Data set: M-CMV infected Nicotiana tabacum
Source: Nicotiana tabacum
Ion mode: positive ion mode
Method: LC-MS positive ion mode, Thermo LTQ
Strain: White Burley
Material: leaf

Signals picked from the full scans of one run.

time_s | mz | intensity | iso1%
195 | 296.3 | 3.9e4 | 30
195 | 295.3 | 3.2e4 | -
196 | 492.1 | 4.4e4 | -
196 | 489.3 | 2.2e4 | -
196 | 807.4 | 2.0e4 | 48
196 | 434.3 | 1.7e4 | -
196 | 468.4 | 1.0e4 | -
196 | 423.5 | 9.8e3 | -
196 | 271.2 | 5.1e4 | 28
196 | 493.3 | 2.5e4 | -
196 | 269.1 | 2.2e4 | -
196 | 252.1 | 2.2e4 | -
196 | 497.4 | 1.9e4 | 44
196 | 462.1 | 1.7e4 | -
196 | 231.2 | 1.4e4 | -
196 | 491.4 | 9.8e3 | -
196 | 293.2 | 9.8e3 | -
196 | 440.5 | 9.6e3 | -
196 | 435.2 | 9.6e3 | -
197 | 520.5 | 4.5e4 | 24
197 | 226.2 | 2.3e4 | -
197 | 240.1 | 4.1e4 | -
197 | 268.1 | 3.2e4 | -
197 | 404.1 | 2.3e4 | -
197 | 273.2 | 1.6e4 | -
197 | 409.3 | 1.3e4 | -
197 | 366.2 | 9.7e3 | -
198 | 241.2 | 5.0e4 | 22
198 | 159.1 | 3.0e4 | -
198 | 288.3 | 2.9e4 | -
198 | 462.5 | 2.3e4 | -
198 | 463.6 | 1.4e4 | -
199 | 225.2 | 1.9e4 | -
199 | 590.5 | 1.2e4 | -
199 | 406.2 | 3.0e4 | 38
199 | 518.3 | 2.6e4 | -
199 | 379.3 | 1.9e4 | -
199 | 451.4 | 1.1e4 | -
200 | 338.0 | 4.9e4 | 20
200 | 337.3 | 2.3e4 | -
200 | 624.1 | 1.3e4 | -
200 | 665.3 | 1.2e4 | -
200 | 365.3 | 1.2e4 | -
200 | 409.2 | 1.2e4 | -
200 | 294.3 | 1.1e4 | -
201 | 307.3 | 5.1e4 | -
201 | 710.5 | 3.7e4 | 39
201 | 539.3 | 9.5e3 | -
201 | 703.6 | 3.6e4 | -
201 | 686.3 | 3.5e4 | 55
201 | 223.1 | 1.9e4 | -
201 | 315.3 | 1.6e4 | -
201 | 282.2 | 1.2e4 | -
201 | 711.8 | 1.1e4 | -
201 | 310.2 | 1.0e4 | -
202 | 790.4 | 1.0e4 | -
202 | 303.5 | 3.4e4 | -
202 | 91.0 | 2.2e4 | -
202 | 148.1 | 1.9e4 | -
202 | 520.2 | 1.5e4 | -
202 | 122.1 | 1.4e4 | -
202 | 685.6 | 1.1e4 | -
202 | 521.3 | 9.6e3 | 46
203 | 268.1 | 3.6e4 | -
203 | 564.5 | 2.9e4 | 46
203 | 129.1 | 2.0e4 | -
203 | 241.2 | 1.4e4 | -
203 | 273.3 | 1.4e4 | -
203 | 387.3 | 1.1e4 | -
203 | 228.2 | 1.9e4 | -
203 | 262.2 | 1.7e4 | -
203 | 229.1 | 1.7e4 | -
203 | 230.1 | 1.0e4 | -
203 | 343.3 | 5.6e4 | 24
203 | 473.5 | 5.0e4 | 30
203 | 411.3 | 4.8e4 | -
203 | 257.2 | 1.0e4 | -
203 | 564.1 | 9.9e3 | -
204 | 412.4 | 2.3e4 | -
204 | 430.2 | 1.8e4 | -
204 | 251.2 | 1.7e4 | -
204 | 431.4 | 1.4e4 | 45
204 | 435.4 | 1.3e4 | -
204 | 458.4 | 1.2e4 | -
204 | 329.2 | 1.1e4 | -
204 | 463.2 | 9.7e3 | -
204 | 371.3 | 1.4e4 | -
204 | 537.4 | 1.1e4 | -
204 | 329.5 | 1.1e4 | -
204 | 368.3 | 1.0e4 | -
204 | 449.4 | 9.8e3 | -
205 | 195.2 | 4.6e4 | -
205 | 381.4 | 3.2e4 | 29
205 | 161.0 | 2.6e4 | -
205 | 543.5 | 2.0e4 | -
205 | 306.2 | 1.3e4 | -
205 | 557.5 | 1.0e4 | 40
205 | 552.2 | 2.2e4 | 39
205 | 246.2 | 1.1e4 | -
206 | 718.1 | 2.8e4 | 31
206 | 550.9 | 1.7e4 | -
206 | 573.5 | 1.0e4 | 46
206 | 700.2 | 1.0e4 | -
206 | 298.1 | 3.7e4 | 29
206 | 303.5 | 3.5e4 | -
206 | 873.5 | 1.2e4 | 47
207 | 147.0 | 2.3e4 | -
207 | 325.3 | 1.2e4 | -
207 | 258.2 | 9.6e3 | -
207 | 173.1 | 3.7e4 | -
207 | 86.2 | 1.4e4 | -
208 | 214.1 | 3.0e4 | -
208 | 175.1 | 2.0e4 | -
208 | 232.1 | 1.4e4 | -
208 | 324.2 | 1.1e4 | -
208 | 608.5 | 2.3e4 | 44
208 | 313.3 | 2.0e4 | -
209 | 272.2 | 1.3e4 | -
209 | 508.1 | 1.1e4 | -
209 | 378.1 | 1.6e4 | -
209 | 363.3 | 1.6e4 | -
209 | 383.4 | 1.3e4 | -
209 | 107.0 | 1.3e4 | -
209 | 80.2 | 1.1e4 | -
210 | 361.4 | 2.4e4 | -
210 | 362.4 | 1.4e4 | -
210 | 674.4 | 1.4e4 | -
210 | 349.2 | 1.1e4 | -
210 | 538.1 | 4.3e4 | 28
210 | 537.2 | 2.2e4 | -
210 | 347.3 | 1.7e4 | -
210 | 348.3 | 1.2e4 | -
210 | 155.1 | 1.1e4 | -
210 | 342.3 | 1.1e4 | -
211 | 575.5 | 1.1e4 | -
211 | 326.1 | 4.3e4 | -
211 | 173.1 | 3.1e4 | -
211 | 666.7 | 2.6e4 | -
211 | 667.6 | 1.9e4 | 55
211 | 331.3 | 1.9e4 | -
211 | 777.9 | 1.4e4 | 79
211 | 581.3 | 1.1e4 | -
212 | 327.3 | 2.9e4 | -
212 | 292.2 | 1.9e4 | -
212 | 350.2 | 1.0e4 | -
212 | 292.4 | 1.5e4 | -
212 | 355.4 | 1.4e4 | -
213 | 453.5 | 1.2e4 | -
213 | 344.3 | 4.1e4 | 36
213 | 216.2 | 1.7e4 | -
213 | 412.2 | 1.5e4 | -
213 | 461.8 | 1.0e4 | -
213 | 468.2 | 3.9e4 | 23
213 | 335.3 | 3.4e4 | -
213 | 821.2 | 2.7e4 | 42
213 | 485.4 | 2.0e4 | 31
213 | 285.2 | 2.0e4 | -
213 | 480.1 | 1.2e4 | -
214 | 652.6 | 1.2e4 | 65
214 | 178.2 | 1.8e4 | -
214 | 839.3 | 1.4e4 | 71
214 | 523.5 | 1.1e4 | 49
215 | 166.1 | 4.4e4 | -
215 | 299.1 | 2.4e4 | -
215 | 294.2 | 1.5e4 | -
215 | 407.1 | 1.4e4 | -
215 | 759.6 | 1.1e4 | -
215 | 253.2 | 1.0e4 | -
215 | 726.5 | 1.0e4 | -
215 | 449.1 | 4.5e4 | -
215 | 377.2 | 3.7e4 | -
215 | 418.3 | 2.4e4 | 36
215 | 406.2 | 2.3e4 | -
215 | 226.1 | 2.2e4 | -
215 | 339.3 | 2.0e4 | -
215 | 712.6 | 1.7e4 | -
215 | 313.2 | 1.6e4 | -
215 | 690.0 | 1.5e4 | -
215 | 564.3 | 1.3e4 | -
215 | 724.6 | 1.2e4 | 50
215 | 620.4 | 9.9e3 | -
215 | 455.3 | 9.6e3 | -
216 | 219.1 | 5.4e4 | -
216 | 411.4 | 4.6e4 | 41
216 | 415.2 | 4.3e4 | -
216 | 220.1 | 4.2e4 | -
216 | 595.0 | 4.2e4 | 59
216 | 518.2 | 3.4e4 | -
216 | 337.2 | 3.1e4 | -
216 | 450.1 | 3.1e4 | -
216 | 519.4 | 2.7e4 | -
216 | 348.3 | 2.6e4 | -
216 | 359.4 | 2.4e4 | -
216 | 417.3 | 2.4e4 | -
216 | 598.1 | 2.1e4 | -
216 | 227.3 | 2.1e4 | -
216 | 475.3 | 1.9e4 | -
216 | 380.9 | 1.8e4 | -
216 | 423.5 | 1.6e4 | -
216 | 617.4 | 1.6e4 | -
